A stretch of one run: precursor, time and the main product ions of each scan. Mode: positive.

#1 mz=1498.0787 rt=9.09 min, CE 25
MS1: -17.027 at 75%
184.0729 (999), 759.5711 (143), 758.5680 (141), 185.0763 (64)

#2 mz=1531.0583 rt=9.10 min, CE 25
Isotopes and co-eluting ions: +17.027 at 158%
184.0729 (999), 623.5023 (578), 624.5056 (519), 625.5179 (423), 626.5211 (361), 650.5214 (178), 649.5172 (175), 339.2883 (156), 599.5022 (118), 600.5054 (100), 313.2727 (70), 185.0763 (68), 785.5873 (54), 340.2915 (51), 95.0859 (50), 746.5686 (47), 747.5726 (45), 784.5845 (45)

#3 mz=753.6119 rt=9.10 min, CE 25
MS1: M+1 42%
184.0729 (999), 753.6115 (56)

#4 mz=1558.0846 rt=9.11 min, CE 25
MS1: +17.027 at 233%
184.0729 (999), 651.5327 (902), 652.5367 (839), 625.5184 (621), 626.5212 (586), 339.2884 (229), 340.2913 (80), 650.5211 (79), 784.5831 (74), 95.0857 (62), 627.5244 (47), 81.0704 (47), 86.0969 (40), 265.2520 (40)

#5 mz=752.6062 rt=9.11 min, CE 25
184.0728 (999), 752.6051 (56)

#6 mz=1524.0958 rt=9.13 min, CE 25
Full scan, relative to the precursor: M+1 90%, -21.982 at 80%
184.0729 (999), 808.5829 (95), 784.5837 (87), 758.5683 (83)

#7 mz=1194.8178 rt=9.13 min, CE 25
563.2261 (999), 564.2296 (768), 732.4171 (713), 676.3550 (596), 675.3515 (526), 620.2927 (498), 619.2891 (496), 731.4141 (487), 730.2925 (462), 219.1737 (406), 729.2892 (357), 900.6045 (267), 788.4797 (262), 786.3547 (247), 844.5419 (243), 785.3508 (157), 787.4761 (136), 842.4177 (134)

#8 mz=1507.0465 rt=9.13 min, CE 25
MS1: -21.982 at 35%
184.0729 (999), 649.5178 (555), 650.5214 (543), 575.5018 (445), 625.5178 (371), 626.5211 (366), 576.5052 (347), 599.5021 (345), 600.5057 (284), 313.2726 (135), 339.2882 (134), 758.5671 (91), 759.5706 (88), 185.0762 (73), 95.0857 (64), 81.0703 (49), 340.2914 (42), 314.2756 (42)

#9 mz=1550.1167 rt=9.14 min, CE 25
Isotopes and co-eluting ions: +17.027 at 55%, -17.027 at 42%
184.0728 (999), 784.5833 (94), 785.5867 (92), 185.0762 (63)

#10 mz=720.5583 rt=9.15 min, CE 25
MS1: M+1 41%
184.0727 (999), 579.5140 (220), 577.5080 (102), 578.5115 (51), 720.5514 (49)

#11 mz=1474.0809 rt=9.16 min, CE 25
184.0727 (999), 759.5704 (142), 758.5671 (132), 185.0760 (66)

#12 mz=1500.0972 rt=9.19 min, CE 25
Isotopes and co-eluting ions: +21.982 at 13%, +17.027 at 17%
184.0728 (999), 785.5862 (133), 784.5832 (116), 185.0761 (69)

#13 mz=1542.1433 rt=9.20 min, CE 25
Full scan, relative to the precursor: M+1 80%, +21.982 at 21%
184.0727 (999), 758.5672 (103), 784.5827 (100), 1542.1421 (49)

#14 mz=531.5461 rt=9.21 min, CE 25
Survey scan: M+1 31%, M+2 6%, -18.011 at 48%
271.3114 (999), 289.3219 (152), 513.5355 (106), 259.3116 (97)

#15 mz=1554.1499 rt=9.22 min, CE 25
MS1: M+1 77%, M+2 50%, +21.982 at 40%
184.0728 (999), 601.5178 (154), 758.5674 (105), 796.5834 (105), 1554.1451 (47)

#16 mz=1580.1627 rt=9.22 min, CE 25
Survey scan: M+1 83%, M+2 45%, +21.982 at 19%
184.0728 (999), 784.5833 (101), 796.5835 (97), 1580.1583 (44)

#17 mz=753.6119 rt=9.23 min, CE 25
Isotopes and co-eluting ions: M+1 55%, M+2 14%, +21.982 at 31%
184.0729 (999), 753.6119 (57)

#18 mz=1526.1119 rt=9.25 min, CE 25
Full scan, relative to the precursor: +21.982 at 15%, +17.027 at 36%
184.0729 (999), 785.5867 (126), 784.5836 (116), 185.0762 (70)

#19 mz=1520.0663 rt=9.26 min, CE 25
637.5175 (999), 601.5178 (834), 184.0730 (99), 95.0858 (41)

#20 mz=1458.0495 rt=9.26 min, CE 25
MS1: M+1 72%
601.5175 (999), 575.5018 (858)

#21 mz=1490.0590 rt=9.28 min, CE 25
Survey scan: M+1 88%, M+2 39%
601.5179 (999), 385.2725 (753), 184.0729 (592), 575.5020 (380), 364.2597 (183), 390.2750 (99), 185.0764 (54), 95.0857 (51), 81.0703 (50), 607.5061 (50), 773.5883 (46)

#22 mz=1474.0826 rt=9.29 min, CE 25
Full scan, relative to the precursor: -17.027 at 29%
184.0730 (999), 759.5718 (158), 758.5681 (144), 185.0764 (68)

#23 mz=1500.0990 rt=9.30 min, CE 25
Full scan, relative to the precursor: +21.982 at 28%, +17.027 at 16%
184.0728 (999), 759.5712 (126), 758.5679 (120), 185.0762 (64)

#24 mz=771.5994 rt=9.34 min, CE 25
184.0729 (999), 185.0763 (335), 186.0773 (248), 771.6009 (70), 602.5214 (58), 86.0967 (50)

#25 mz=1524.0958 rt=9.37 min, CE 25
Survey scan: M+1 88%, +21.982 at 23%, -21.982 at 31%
184.0728 (999), 758.5675 (174), 782.5667 (42)

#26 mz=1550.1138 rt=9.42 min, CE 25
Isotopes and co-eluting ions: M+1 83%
184.0728 (999), 834.5984 (198), 784.5824 (44)

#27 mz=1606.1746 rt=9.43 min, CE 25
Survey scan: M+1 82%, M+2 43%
184.0728 (999), 834.5989 (122), 772.5833 (117), 86.0968 (41), 1606.1758 (40)

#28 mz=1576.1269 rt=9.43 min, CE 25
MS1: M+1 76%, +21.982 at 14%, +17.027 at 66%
184.0728 (999), 834.5988 (222)

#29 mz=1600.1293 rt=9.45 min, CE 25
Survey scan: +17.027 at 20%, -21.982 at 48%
184.0728 (999), 835.6021 (136), 834.5989 (120), 185.0761 (61)

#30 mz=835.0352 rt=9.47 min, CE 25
184.0728 (999), 86.0968 (41)

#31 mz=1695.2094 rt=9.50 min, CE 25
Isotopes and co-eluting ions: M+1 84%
184.0728 (999), 861.6169 (70), 834.5988 (66), 860.6140 (64), 835.6012 (62), 185.0762 (54), 86.0967 (52)

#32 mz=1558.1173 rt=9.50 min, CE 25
184.0727 (999), 834.5980 (296)

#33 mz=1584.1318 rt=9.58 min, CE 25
184.0728 (999), 835.6019 (133), 834.5983 (117), 185.0763 (59)

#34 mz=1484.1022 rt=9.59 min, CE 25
184.0728 (999), 734.5676 (256)

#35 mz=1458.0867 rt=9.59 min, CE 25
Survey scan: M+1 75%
184.0728 (999), 734.5674 (283)

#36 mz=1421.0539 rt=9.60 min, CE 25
756.5499 (999), 757.5528 (908), 146.9814 (836), 697.4766 (515), 573.4838 (453), 698.4789 (391), 574.4866 (338), 551.5032 (238), 86.0967 (212), 552.5060 (163), 184.0727 (58), 441.2353 (42)

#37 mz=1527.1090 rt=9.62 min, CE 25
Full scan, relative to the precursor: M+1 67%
184.0728 (999), 734.5677 (142), 735.5712 (119), 185.0762 (68)

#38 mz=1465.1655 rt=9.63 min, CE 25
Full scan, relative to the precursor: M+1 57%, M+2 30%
184.0727 (999), 734.5676 (95), 731.6045 (50)

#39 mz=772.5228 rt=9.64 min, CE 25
184.0729 (999), 86.0968 (44)

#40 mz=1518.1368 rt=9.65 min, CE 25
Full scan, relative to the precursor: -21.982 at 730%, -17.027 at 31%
184.0729 (999), 758.5668 (108), 760.5836 (101), 1518.1454 (62), 86.0968 (55)

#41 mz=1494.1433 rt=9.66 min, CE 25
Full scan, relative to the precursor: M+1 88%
184.0728 (999), 734.5678 (123), 760.5832 (121), 1494.1451 (56)

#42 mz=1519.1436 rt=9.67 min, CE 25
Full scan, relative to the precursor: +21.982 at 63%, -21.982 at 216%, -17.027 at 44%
184.0728 (999), 760.5836 (90), 185.0762 (52), 1519.1510 (49), 758.5671 (48), 761.5867 (47), 759.5707 (46), 86.0968 (44)

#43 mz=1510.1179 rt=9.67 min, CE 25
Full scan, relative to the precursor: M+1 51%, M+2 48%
184.0728 (999), 760.5833 (242)

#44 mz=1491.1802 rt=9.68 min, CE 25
184.0728 (999), 760.5828 (91), 731.6053 (45)

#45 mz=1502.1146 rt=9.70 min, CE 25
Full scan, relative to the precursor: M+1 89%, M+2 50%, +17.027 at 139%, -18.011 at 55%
184.0729 (999), 760.5836 (235)

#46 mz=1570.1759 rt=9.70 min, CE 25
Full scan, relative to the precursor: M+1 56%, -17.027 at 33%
184.0728 (999), 760.5834 (110), 810.5989 (106), 1570.1760 (52)

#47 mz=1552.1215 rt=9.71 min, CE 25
184.0729 (999), 760.5833 (244)

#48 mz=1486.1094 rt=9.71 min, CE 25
184.0728 (999), 760.5834 (199), 761.5864 (42)

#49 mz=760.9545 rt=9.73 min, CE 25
184.0728 (999), 86.0967 (42)

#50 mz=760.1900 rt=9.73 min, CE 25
184.0729 (999)

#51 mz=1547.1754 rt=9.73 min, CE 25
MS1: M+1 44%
184.0729 (999), 185.0762 (71), 787.6019 (63), 760.5839 (62), 761.5870 (61), 1547.1786 (60), 786.5991 (60)

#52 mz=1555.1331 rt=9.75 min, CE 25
184.0729 (999), 185.0762 (164), 761.5870 (119), 762.5900 (114), 186.0771 (57), 760.5837 (55), 763.5921 (43)

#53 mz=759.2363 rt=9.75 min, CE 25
184.0729 (999), 185.0763 (136)

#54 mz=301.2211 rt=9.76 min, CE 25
81.0705 (999), 238.0538 (662), 200.0349 (634), 218.8646 (562)

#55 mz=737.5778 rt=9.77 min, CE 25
184.0729 (999), 185.0764 (377), 186.0773 (284), 737.5793 (82), 86.0967 (51)

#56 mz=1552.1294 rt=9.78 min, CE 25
184.0729 (999), 760.5833 (142), 761.5870 (134), 185.0762 (61)

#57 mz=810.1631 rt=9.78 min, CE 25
184.0729 (999)

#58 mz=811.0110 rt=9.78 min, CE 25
184.0729 (999), 86.0968 (45)

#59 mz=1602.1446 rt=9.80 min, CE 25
184.0728 (999), 811.6017 (126), 810.5989 (125), 185.0760 (59)

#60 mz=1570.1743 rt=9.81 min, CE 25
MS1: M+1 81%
184.0728 (999), 760.5832 (108), 810.5988 (103), 1570.1768 (48)

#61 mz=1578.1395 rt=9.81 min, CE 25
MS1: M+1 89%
184.0727 (999), 786.5984 (217)

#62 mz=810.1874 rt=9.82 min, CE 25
184.0729 (999), 86.0967 (40)

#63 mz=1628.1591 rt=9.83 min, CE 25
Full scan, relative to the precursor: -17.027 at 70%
184.0729 (999), 837.6183 (109), 836.6152 (104), 185.0762 (58)

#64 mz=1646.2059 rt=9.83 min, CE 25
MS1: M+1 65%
184.0728 (999), 836.6138 (104), 810.5988 (102), 86.0968 (43)

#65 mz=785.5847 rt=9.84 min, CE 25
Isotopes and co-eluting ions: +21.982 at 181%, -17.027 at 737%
184.0730 (999), 185.0764 (173), 86.0968 (44), 785.5858 (42)

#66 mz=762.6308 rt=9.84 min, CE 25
184.0729 (999), 185.0762 (252), 186.0772 (102), 86.0968 (41)

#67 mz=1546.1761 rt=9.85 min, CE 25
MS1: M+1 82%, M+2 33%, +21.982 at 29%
184.0728 (999), 786.5991 (109), 760.5834 (108), 1546.1758 (53)

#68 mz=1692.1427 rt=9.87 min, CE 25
627.5331 (999), 628.5364 (766), 341.3039 (370), 220.0363 (158), 342.3072 (106), 847.5656 (76), 846.5621 (69), 274.0674 (58), 203.1789 (49), 158.0809 (43), 176.0914 (42)

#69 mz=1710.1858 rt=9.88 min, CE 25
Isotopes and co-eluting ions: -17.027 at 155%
184.0729 (999), 810.5988 (306)

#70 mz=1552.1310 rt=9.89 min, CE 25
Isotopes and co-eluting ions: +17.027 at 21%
184.0728 (999), 760.5831 (145), 761.5867 (135), 185.0760 (63)

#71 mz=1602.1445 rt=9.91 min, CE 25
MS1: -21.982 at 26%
184.0728 (999), 811.6020 (133), 810.5991 (131), 185.0761 (58)

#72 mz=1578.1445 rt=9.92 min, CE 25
184.0728 (999), 786.5987 (230)

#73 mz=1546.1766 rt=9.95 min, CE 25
184.0728 (999), 787.6021 (66), 185.0760 (65), 760.5831 (65), 786.5990 (61), 761.5864 (59)

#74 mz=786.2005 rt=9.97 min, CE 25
184.0728 (999)

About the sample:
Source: Mus musculus
Mass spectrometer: Thermo Q Exactive Plus Orbitrap
Material: liver
Treatment: 24 h fasting, no NAC
Genotype: wild type
Method: positive mode, reversed phase C18
Sample: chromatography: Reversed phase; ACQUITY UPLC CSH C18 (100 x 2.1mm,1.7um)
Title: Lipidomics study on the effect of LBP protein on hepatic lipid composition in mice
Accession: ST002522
